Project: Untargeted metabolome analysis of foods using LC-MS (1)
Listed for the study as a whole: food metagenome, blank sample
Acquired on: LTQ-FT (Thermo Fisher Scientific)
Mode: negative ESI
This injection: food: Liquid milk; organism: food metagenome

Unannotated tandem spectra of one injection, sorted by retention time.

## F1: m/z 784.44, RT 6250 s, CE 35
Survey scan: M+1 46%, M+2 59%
HIGH [50-100%] | 454.2046
MID [10-50%] | 748.3523

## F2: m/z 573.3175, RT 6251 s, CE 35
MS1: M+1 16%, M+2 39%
HIGH [50-100%] | 519.5001 / 521.5515
MID [10-50%] | 520.5954
LOW [0-10%] | 556.2747 / 557.7032

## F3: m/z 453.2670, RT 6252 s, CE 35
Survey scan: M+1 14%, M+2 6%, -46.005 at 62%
HIGH [50-100%] | 407.3782
LOW [0-10%] | 435.1618

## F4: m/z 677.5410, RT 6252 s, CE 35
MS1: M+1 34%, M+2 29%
HIGH [50-100%] | 660.0872
MID [10-50%] | 597.6205 / 615.8279 / 632.5612 / 633.4987
LOW [0-10%] | 602.9582 / 616.9098 / 634.6198 / 653.5895 / 662.6307

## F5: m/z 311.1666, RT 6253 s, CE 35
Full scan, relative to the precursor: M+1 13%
HIGH [50-100%] | 182.9981
MID [10-50%] | 184.0223 / 196.9996
LOW [0-10%] | 170.0316 / 198.0823 / 239.1562 / 247.2133 / 267.2847 / 293.1263

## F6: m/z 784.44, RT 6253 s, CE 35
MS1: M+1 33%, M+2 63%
HIGH [50-100%] | 454.2147
MID [10-50%] | 748.3008

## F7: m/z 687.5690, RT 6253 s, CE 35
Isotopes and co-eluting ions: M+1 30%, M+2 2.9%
HIGH [50-100%] | 642.7076
MID [10-50%] | 641.8443
LOW [0-10%] | 608.2429

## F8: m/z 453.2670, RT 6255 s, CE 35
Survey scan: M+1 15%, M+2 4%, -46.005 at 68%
HIGH [50-100%] | 407.3979

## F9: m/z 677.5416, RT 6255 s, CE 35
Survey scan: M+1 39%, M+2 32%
HIGH [50-100%] | 615.9464 / 616.7413 / 632.2522
MID [10-50%] | 412.3258 / 597.6016 / 607.7540 / 624.3809 / 633.8844 / 659.9998 / 660.7544

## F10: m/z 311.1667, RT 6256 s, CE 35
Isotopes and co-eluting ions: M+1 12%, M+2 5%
HIGH [50-100%] | 182.9660
MID [10-50%] | 183.9895 / 197.0526
LOW [0-10%] | 239.1856 / 293.1464

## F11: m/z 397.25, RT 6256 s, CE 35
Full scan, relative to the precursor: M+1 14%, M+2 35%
HIGH [50-100%] | 343.3039
MID [10-50%] | 311.9023 / 325.2238 / 335.4044 / 337.3018 / 339.2112 / 361.1400
LOW [0-10%] | 313.3182 / 323.0967 / 353.4329

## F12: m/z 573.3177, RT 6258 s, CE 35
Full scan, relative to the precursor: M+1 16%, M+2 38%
HIGH [50-100%] | 519.4764

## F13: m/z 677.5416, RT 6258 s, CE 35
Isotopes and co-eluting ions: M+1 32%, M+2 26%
HIGH [50-100%] | 597.4741 / 659.9143 / 660.9052
MID [10-50%] | 424.1774 / 615.8112 / 617.0129 / 631.6732 / 633.6820 / 634.3833 / 642.1040

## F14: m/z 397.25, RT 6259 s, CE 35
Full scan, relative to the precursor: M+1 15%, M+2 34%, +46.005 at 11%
HIGH [50-100%] | 325.3652 / 343.3815
MID [10-50%] | 307.3017 / 351.3207 / 353.2079 / 379.2257
LOW [0-10%] | 321.1733 / 323.1906

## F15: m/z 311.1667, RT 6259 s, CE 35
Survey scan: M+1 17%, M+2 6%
HIGH [50-100%] | 183.0840
MID [10-50%] | 184.1128
LOW [0-10%] | 197.0905 / 239.1888 / 247.1870 / 267.3024 / 293.3354

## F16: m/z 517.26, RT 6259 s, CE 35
HIGH [50-100%] | 463.4016
MID [10-50%] | 499.4816
LOW [0-10%] | 357.0255 / 457.3100 / 471.1096 / 473.3605 / 475.3701

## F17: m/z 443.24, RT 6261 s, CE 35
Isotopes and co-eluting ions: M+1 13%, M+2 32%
HIGH [50-100%] | 353.3395 / 387.3083 / 389.3203 / 425.4454
MID [10-50%] | 277.2934 / 339.3824 / 381.2682 / 390.7547 / 398.1682 / 399.2357

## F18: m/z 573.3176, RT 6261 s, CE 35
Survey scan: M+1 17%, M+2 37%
HIGH [50-100%] | 519.4330

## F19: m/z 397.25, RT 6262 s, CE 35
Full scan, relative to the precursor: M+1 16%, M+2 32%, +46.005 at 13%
HIGH [50-100%] | 343.3751
MID [10-50%] | 313.2761 / 325.3527 / 339.2164 / 351.1917 / 353.3259 / 361.1477 / 379.1929
LOW [0-10%] | 264.9835 / 327.2477

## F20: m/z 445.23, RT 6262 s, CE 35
HIGH [50-100%] | 355.3633 / 381.1620 / 388.1695 / 389.3581 / 401.4432 / 427.4175
MID [10-50%] | 373.4250 / 391.2713 / 407.4890 / 426.7545

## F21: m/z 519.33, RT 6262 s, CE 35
HIGH [50-100%] | 501.4297
MID [10-50%] | 265.1314 / 463.5511 / 475.4129 / 476.3683 / 502.4902 / 503.4402 / 504.4717
LOW [0-10%] | 465.4805

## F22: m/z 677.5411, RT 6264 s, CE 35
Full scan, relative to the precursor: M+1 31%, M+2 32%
HIGH [50-100%] | 641.5673 / 659.6411
MID [10-50%] | 443.3882 / 449.4410 / 503.7935 / 505.6608 / 593.1594 / 615.5604 / 616.5227 / 633.6586

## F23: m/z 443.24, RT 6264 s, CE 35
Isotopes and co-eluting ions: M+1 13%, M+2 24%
HIGH [50-100%] | 387.4496 / 388.4337 / 389.3021 / 407.4325 / 425.2307
MID [10-50%] | 253.3068 / 347.3212 / 363.3334 / 391.1549 / 424.2879

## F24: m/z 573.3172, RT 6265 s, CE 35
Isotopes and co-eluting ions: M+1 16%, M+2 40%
HIGH [50-100%] | 519.4754

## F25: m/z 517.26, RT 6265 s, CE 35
HIGH [50-100%] | 463.4368
MID [10-50%] | 499.5411
LOW [0-10%] | 471.5057 / 473.4374 / 481.4752 / 498.7435 / 500.4985

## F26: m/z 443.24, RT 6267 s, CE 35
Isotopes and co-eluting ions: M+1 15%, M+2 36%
HIGH [50-100%] | 337.3844 / 353.2830 / 387.4749 / 389.3633 / 407.4218 / 424.4631 / 425.4379
MID [10-50%] | 335.3674 / 341.6617 / 355.3060

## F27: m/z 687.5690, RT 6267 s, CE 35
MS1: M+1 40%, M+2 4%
HIGH [50-100%] | 641.8232

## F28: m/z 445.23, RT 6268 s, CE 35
HIGH [50-100%] | 381.0295 / 388.3667
MID [10-50%] | 187.0428 / 255.3123 / 299.0356 / 353.3218 / 379.2502 / 385.4212 / 427.3153 / 436.9513

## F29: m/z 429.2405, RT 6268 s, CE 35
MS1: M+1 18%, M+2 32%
HIGH [50-100%] | 339.3815 / 341.3538 / 393.2488 / 411.3535
MID [10-50%] | 263.2968 / 355.2271 / 396.4173 / 412.2952
LOW [0-10%] | 323.2892 / 343.2610

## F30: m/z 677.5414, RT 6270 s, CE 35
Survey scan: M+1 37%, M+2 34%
HIGH [50-100%] | 643.3846 / 660.9557
MID [10-50%] | 379.4608 / 589.5876 / 605.6943 / 621.8010 / 631.5604 / 633.3505 / 635.1645 / 651.5718

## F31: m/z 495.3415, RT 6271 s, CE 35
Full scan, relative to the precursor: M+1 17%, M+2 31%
HIGH [50-100%] | 431.1403 / 477.4289
MID [10-50%] | 433.3690 / 437.3442 / 449.1622 / 450.8426 / 451.6870 / 476.3239 / 478.3026 / 479.5080

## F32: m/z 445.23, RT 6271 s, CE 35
HIGH [50-100%] | 381.0441
MID [10-50%] | 168.8432 / 255.2677 / 353.3470 / 360.9383 / 388.3381 / 407.1975 / 409.0218 / 417.6664 / 427.2451

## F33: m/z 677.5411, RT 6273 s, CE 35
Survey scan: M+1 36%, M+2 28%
HIGH [50-100%] | 661.6938
MID [10-50%] | 328.4032 / 381.1763 / 414.2300 / 533.4594 / 589.9293 / 635.1684 / 640.5420 / 643.4942 / 660.7815

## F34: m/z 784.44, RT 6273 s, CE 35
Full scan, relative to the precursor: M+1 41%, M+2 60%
HIGH [50-100%] | 454.2996
MID [10-50%] | 748.4847
LOW [0-10%] | 439.2546

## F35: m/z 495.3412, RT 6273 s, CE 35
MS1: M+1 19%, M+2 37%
HIGH [50-100%] | 430.9751 / 477.3696
MID [10-50%] | 432.2789 / 433.4340 / 449.4022 / 451.3655 / 459.2187 / 476.4909 / 478.2390 / 479.3368

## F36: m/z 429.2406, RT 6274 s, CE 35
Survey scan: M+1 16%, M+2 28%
HIGH [50-100%] | 339.3379 / 341.3549 / 411.2928
MID [10-50%] | 263.2917 / 281.2525 / 357.3062 / 371.1113 / 386.0221 / 391.3790 / 393.3810

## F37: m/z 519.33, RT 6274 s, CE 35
HIGH [50-100%] | 501.4298
MID [10-50%] | 265.0730 / 475.4061 / 502.4778 / 503.5064 / 504.5090
LOW [0-10%] | 463.4236 / 465.4466 / 476.3505

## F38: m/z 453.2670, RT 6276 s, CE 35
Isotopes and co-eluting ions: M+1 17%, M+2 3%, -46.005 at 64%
HIGH [50-100%] | 407.2986
LOW [0-10%] | 435.0333

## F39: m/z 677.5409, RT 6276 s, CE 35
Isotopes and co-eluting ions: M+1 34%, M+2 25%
HIGH [50-100%] | 661.7106
MID [10-50%] | 316.2691 / 465.7144 / 594.3178 / 605.8021 / 625.8003 / 633.4767 / 651.5893 / 652.4423 / 660.7723

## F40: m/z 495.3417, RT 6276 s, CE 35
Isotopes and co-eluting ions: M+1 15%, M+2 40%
HIGH [50-100%] | 431.1761 / 476.8781 / 477.5042
MID [10-50%] | 241.1059 / 437.3875 / 451.5448 / 457.2229 / 459.6631 / 478.4331 / 479.3273

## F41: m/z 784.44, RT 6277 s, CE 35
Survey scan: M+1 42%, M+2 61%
HIGH [50-100%] | 454.3231
MID [10-50%] | 748.6556

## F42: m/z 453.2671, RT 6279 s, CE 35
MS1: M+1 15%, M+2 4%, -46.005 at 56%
HIGH [50-100%] | 407.3629
LOW [0-10%] | 435.2505

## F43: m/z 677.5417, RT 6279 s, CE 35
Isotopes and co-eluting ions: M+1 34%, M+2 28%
HIGH [50-100%] | 634.3141 / 659.7096
MID [10-50%] | 480.7673 / 534.4158 / 573.2435 / 592.7918 / 615.7631 / 616.4805 / 632.8604 / 660.7016

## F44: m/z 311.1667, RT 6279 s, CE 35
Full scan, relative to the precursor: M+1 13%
HIGH [50-100%] | 182.9396
MID [10-50%] | 184.0060 / 196.9478
LOW [0-10%] | 169.9365 / 239.2584 / 247.2999 / 267.2195 / 293.1683

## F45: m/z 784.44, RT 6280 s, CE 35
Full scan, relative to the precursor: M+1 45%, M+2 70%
HIGH [50-100%] | 454.2047
MID [10-50%] | 748.3397

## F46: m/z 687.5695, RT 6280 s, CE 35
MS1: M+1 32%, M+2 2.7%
HIGH [50-100%] | 642.7144
MID [10-50%] | 641.8901

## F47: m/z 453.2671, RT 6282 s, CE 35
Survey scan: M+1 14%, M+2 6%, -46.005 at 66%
HIGH [50-100%] | 407.3871
LOW [0-10%] | 434.9394

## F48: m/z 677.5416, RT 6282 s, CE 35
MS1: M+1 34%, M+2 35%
HIGH [50-100%] | 615.4471 / 632.1622 / 642.0445 / 659.8218 / 660.7828
MID [10-50%] | 200.8212 / 543.7809 / 616.1686 / 616.9771 / 633.8146

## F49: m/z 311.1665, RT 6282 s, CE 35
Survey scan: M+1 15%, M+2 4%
HIGH [50-100%] | 182.9888
MID [10-50%] | 184.0456 / 196.9742
LOW [0-10%] | 239.2986 / 293.1889

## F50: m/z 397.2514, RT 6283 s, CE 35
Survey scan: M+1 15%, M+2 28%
HIGH [50-100%] | 325.3634 / 343.2927 / 379.3103
MID [10-50%] | 323.3414 / 339.2473 / 353.3257 / 361.2258
LOW [0-10%] | 313.2845 / 337.3383 / 351.2684

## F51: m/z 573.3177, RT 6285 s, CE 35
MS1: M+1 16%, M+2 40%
HIGH [50-100%] | 519.4727

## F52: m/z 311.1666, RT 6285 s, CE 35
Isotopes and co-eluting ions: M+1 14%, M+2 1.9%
HIGH [50-100%] | 182.9580
MID [10-50%] | 184.0530 / 197.0047
LOW [0-10%] | 198.0785 / 239.0759 / 247.2200 / 293.3231

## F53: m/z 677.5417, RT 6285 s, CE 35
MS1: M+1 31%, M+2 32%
HIGH [50-100%] | 615.8915 / 659.9285 / 660.7856
MID [10-50%] | 452.8447 / 510.2155 / 580.5266 / 616.7530 / 631.7518 / 632.4390 / 633.9106

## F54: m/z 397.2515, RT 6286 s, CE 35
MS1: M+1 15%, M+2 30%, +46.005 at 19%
HIGH [50-100%] | 343.3540 / 379.1148
MID [10-50%] | 253.0103 / 329.2409 / 335.3216 / 337.2634 / 353.3263 / 355.2717 / 358.0846
LOW [0-10%] | 361.0458

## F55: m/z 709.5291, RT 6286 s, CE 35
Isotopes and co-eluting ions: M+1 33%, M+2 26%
HIGH [50-100%] | 387.4143
MID [10-50%] | 655.4495 / 690.7745
LOW [0-10%] | 653.5414 / 691.7328

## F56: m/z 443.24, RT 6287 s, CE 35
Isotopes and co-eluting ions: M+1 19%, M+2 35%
HIGH [50-100%] | 353.3717 / 363.4135 / 425.3462
MID [10-50%] | 175.9262 / 227.1138 / 277.2279 / 339.1008 / 389.4221 / 399.3150 / 407.1005

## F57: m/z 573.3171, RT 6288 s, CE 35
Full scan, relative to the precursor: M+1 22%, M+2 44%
HIGH [50-100%] | 519.4286
LOW [0-10%] | 555.4175

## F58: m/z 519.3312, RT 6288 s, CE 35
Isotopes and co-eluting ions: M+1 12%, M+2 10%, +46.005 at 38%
HIGH [50-100%] | 501.4396
MID [10-50%] | 265.1133 / 475.4116 / 476.4762 / 502.5139 / 503.4573 / 504.5645

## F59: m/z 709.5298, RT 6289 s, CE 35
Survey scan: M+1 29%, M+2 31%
HIGH [50-100%] | 387.4552
MID [10-50%] | 655.4918 / 690.8807 / 691.7828
LOW [0-10%] | 423.2742 / 664.7308

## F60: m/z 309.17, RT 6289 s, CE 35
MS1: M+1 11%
HIGH [50-100%] | 96.9335
MID [10-50%] | 265.3346 / 291.3518
LOW [0-10%] | 122.9453 / 225.1205

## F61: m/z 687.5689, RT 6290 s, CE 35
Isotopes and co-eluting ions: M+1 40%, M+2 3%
HIGH [50-100%] | 641.7574

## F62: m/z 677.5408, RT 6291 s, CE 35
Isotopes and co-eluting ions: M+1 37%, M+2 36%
HIGH [50-100%] | 615.7599 / 631.4471 / 659.6464
MID [10-50%] | 271.2527 / 315.0731 / 593.1778 / 633.6435 / 641.8047 / 658.7016 / 661.2967

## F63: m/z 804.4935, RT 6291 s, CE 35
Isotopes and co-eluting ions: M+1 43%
HIGH [50-100%] | 758.4765
LOW [0-10%] | 712.5454

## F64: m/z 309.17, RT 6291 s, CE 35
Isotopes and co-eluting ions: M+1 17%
HIGH [50-100%] | 96.9010
LOW [0-10%] | 122.8613 / 232.9767 / 291.1949

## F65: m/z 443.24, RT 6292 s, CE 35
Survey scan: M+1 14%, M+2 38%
HIGH [50-100%] | 363.2833 / 387.3926
MID [10-50%] | 179.0359 / 263.0761 / 301.0437 / 353.2841 / 388.4653 / 390.3641 / 398.8452 / 407.4851

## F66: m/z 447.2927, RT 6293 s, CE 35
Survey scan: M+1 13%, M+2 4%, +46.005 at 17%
HIGH [50-100%] | 389.3868
MID [10-50%] | 405.3283

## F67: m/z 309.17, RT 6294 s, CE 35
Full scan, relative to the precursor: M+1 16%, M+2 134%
HIGH [50-100%] | 96.8822
MID [10-50%] | 265.2673 / 291.1705
LOW [0-10%] | 249.0540

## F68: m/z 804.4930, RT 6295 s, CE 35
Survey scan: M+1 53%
HIGH [50-100%] | 758.4606
LOW [0-10%] | 776.1323 / 785.6895

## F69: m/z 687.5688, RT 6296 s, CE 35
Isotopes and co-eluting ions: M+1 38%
HIGH [50-100%] | 641.7098

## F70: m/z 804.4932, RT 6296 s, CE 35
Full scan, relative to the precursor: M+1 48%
HIGH [50-100%] | 758.4905
LOW [0-10%] | 785.7321

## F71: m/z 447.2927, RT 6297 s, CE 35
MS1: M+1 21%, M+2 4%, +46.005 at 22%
HIGH [50-100%] | 389.3388
MID [10-50%] | 405.3352

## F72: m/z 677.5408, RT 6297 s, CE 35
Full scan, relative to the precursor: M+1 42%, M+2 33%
HIGH [50-100%] | 659.4491
MID [10-50%] | 381.2692 / 474.1724 / 609.5070 / 615.6428 / 619.8483 / 623.6288 / 633.6906 / 641.8066 / 643.2583

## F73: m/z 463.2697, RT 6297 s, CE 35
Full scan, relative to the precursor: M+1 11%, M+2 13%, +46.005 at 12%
HIGH [50-100%] | 445.3575 / 447.3440
MID [10-50%] | 208.9768 / 448.4648

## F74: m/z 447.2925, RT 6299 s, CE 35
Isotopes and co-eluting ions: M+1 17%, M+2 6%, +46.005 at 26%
HIGH [50-100%] | 389.3381
LOW [0-10%] | 405.3263

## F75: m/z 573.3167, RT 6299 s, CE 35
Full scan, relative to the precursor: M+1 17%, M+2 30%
HIGH [50-100%] | 519.4153
LOW [0-10%] | 555.5652

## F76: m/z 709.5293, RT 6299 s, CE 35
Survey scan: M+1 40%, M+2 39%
HIGH [50-100%] | 387.4668
MID [10-50%] | 655.3362
LOW [0-10%] | 653.4381 / 674.7130 / 690.7183

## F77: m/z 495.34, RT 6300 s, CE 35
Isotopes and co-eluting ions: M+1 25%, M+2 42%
HIGH [50-100%] | 477.4027
MID [10-50%] | 431.0450 / 437.5043 / 449.4325 / 459.5452 / 476.4023 / 478.4218 / 479.3819 / 480.2245
LOW [0-10%] | 451.4355

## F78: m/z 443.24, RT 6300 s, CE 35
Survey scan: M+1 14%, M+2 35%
HIGH [50-100%] | 363.3431 / 387.4774 / 399.3971
MID [10-50%] | 389.6721 / 424.7188
LOW [0-10%] | 193.1130 / 241.2883 / 359.7832 / 371.4503 / 407.1669

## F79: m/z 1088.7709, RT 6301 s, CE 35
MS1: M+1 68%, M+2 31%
HIGH [50-100%] | 1029.3354

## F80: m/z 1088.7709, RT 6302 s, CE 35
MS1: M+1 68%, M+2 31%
HIGH [50-100%] | 713.3290 / 1015.6814 / 1021.2865 / 1043.6875
MID [10-50%] | 998.8564

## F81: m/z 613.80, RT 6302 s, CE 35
HIGH [50-100%] | 568.1299 / 577.2460 / 584.5777
MID [10-50%] | 523.8206 / 567.2382 / 569.9780 / 596.4275

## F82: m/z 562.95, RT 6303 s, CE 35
HIGH [50-100%] | 489.0281 / 501.1622 / 519.3080
MID [10-50%] | 506.7025 / 516.5828 / 517.3481 / 531.8189 / 533.2291
LOW [0-10%] | 503.3849 / 518.5068

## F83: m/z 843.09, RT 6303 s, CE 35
HIGH [50-100%] | 796.7892
MID [10-50%] | 340.2699 / 484.7150 / 608.6794 / 628.5889 / 699.7824 / 752.5587 / 753.8563 / 812.6858 / 833.4985

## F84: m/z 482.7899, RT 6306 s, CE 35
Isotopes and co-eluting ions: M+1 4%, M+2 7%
HIGH [50-100%] | 336.7573
LOW [0-10%] | 190.9596

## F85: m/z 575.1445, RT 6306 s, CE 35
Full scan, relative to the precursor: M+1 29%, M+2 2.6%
HIGH [50-100%] | 531.1648
MID [10-50%] | 501.1809
LOW [0-10%] | 530.5408

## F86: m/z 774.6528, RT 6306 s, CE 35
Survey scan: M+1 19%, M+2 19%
HIGH [50-100%] | 628.5466
MID [10-50%] | 627.9286
LOW [0-10%] | 336.8587

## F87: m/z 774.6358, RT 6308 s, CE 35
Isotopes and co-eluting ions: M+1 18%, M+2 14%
HIGH [50-100%] | 628.5346
MID [10-50%] | 482.6786 / 627.7651
LOW [0-10%] | 336.8309

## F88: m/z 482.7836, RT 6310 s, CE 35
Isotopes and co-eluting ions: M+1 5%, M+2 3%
HIGH [50-100%] | 336.7831
LOW [0-10%] | 190.8448

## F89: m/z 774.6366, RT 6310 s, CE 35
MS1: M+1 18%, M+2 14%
HIGH [50-100%] | 628.5415
MID [10-50%] | 482.7125 / 627.8832
LOW [0-10%] | 336.8951 / 482.0626

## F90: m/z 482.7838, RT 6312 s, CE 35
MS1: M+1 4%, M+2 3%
HIGH [50-100%] | 336.7801
LOW [0-10%] | 190.9534

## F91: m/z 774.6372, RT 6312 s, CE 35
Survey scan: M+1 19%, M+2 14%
HIGH [50-100%] | 628.5501
MID [10-50%] | 627.9188
LOW [0-10%] | 336.8928

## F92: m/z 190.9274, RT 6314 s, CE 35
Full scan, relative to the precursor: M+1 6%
HIGH [50-100%] | 146.8342

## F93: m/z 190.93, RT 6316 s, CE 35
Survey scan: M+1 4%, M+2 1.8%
HIGH [50-100%] | 146.8837

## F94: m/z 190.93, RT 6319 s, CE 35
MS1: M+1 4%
HIGH [50-100%] | 146.8126

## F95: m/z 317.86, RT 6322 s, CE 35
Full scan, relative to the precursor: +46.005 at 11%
HIGH [50-100%] | 171.9497
MID [10-50%] | 127.8718 / 273.8170

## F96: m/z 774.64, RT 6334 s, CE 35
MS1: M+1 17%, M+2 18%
HIGH [50-100%] | 628.5560
MID [10-50%] | 336.9373 / 684.5187 / 730.3680
LOW [0-10%] | 703.4567 / 728.8070 / 733.0637 / 760.6137

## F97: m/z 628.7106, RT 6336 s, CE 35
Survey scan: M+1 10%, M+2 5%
HIGH [50-100%] | 482.6957
MID [10-50%] | 336.8671 / 482.0225
LOW [0-10%] | 335.9987 / 554.6060 / 584.8810 / 599.4639 / 606.9707

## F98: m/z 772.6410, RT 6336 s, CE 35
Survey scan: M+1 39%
HIGH [50-100%] | 628.6328
MID [10-50%] | 482.5142 / 628.0110 / 684.7195 / 698.8881 / 703.8522 / 704.5869 / 728.3560 / 747.3190 / 752.4763

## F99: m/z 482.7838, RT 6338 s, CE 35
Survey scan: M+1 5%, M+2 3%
HIGH [50-100%] | 336.8290
LOW [0-10%] | 190.9649

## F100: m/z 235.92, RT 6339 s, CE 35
HIGH [50-100%] | 145.8512

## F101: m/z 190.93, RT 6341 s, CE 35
HIGH [50-100%] | 146.8251

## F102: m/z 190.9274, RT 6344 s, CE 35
HIGH [50-100%] | 146.8752

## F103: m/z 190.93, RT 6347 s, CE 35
HIGH [50-100%] | 146.8415

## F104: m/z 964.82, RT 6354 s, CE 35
HIGH [50-100%] | 874.5786 / 918.4974 / 921.3604
MID [10-50%] | 744.4367 / 818.3126 / 872.3577 / 875.5869 / 890.6020 / 902.4664 / 934.1705

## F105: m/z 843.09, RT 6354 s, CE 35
HIGH [50-100%] | 753.5655 / 797.2181
MID [10-50%] | 752.5577 / 768.4153 / 769.3089 / 771.2169 / 780.5566 / 790.0873 / 815.5729 / 827.7726

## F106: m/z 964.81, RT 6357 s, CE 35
HIGH [50-100%] | 874.3121 / 892.9972 / 904.6276 / 940.0717 / 942.2387 / 947.3428
MID [10-50%] | 891.1949 / 906.6404 / 919.4362 / 929.0280

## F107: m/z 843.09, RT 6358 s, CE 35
HIGH [50-100%] | 752.8183 / 753.6297 / 797.3754 / 798.4888 / 819.7810 / 824.4041
MID [10-50%] | 652.7047 / 709.2374 / 711.6949 / 725.3660

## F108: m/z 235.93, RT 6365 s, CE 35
HIGH [50-100%] | 145.9668
LOW [0-10%] | 191.6685

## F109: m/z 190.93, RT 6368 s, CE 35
HIGH [50-100%] | 146.8875

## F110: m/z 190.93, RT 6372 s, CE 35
HIGH [50-100%] | 129.8492 / 160.8545 / 162.2118
MID [10-50%] | 121.1165 / 174.9328 / 176.1365

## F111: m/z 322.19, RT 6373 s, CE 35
HIGH [50-100%] | 222.0552 / 278.1228 / 307.2380 / 308.2641
MID [10-50%] | 237.0685 / 248.0778 / 279.0426 / 292.0184 / 303.9020 / 306.2984

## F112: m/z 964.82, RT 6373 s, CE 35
HIGH [50-100%] | 818.6072 / 875.0711 / 891.7255 / 893.5489 / 921.3228 / 922.5742 / 929.0809 / 935.5618
MID [10-50%] | 843.9168 / 882.2821

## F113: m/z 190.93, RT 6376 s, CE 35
HIGH [50-100%] | 146.8486

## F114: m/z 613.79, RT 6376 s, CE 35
HIGH [50-100%] | 569.3869
MID [10-50%] | 523.8270 / 551.6822 / 570.2844 / 571.6971 / 580.2593 / 587.5755 / 591.7075 / 596.5544 / 604.2319

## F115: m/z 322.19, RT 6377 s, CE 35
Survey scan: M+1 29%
HIGH [50-100%] | 222.1902 / 278.3115 / 294.2993
MID [10-50%] | 247.9623 / 249.0042 / 252.7841 / 279.1875 / 292.0856 / 303.7566 / 306.3376

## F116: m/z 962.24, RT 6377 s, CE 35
HIGH [50-100%] | 938.6810
MID [10-50%] | 812.3348 / 815.5172 / 816.6612 / 885.3464 / 887.7213 / 916.5926 / 937.8817 / 941.5017 / 946.1732

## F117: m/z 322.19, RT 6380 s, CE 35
HIGH [50-100%] | 278.2258 / 307.2794
MID [10-50%] | 222.1259 / 230.8122 / 279.1099 / 291.8325 / 303.7541 / 304.7802 / 306.2154
LOW [0-10%] | 308.3316

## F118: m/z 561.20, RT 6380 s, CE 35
HIGH [50-100%] | 487.7642 / 515.7620 / 516.7042 / 517.7026 / 523.8024 / 529.6780 / 533.5479 / 542.7441 / 546.2447
MID [10-50%] | 539.2897
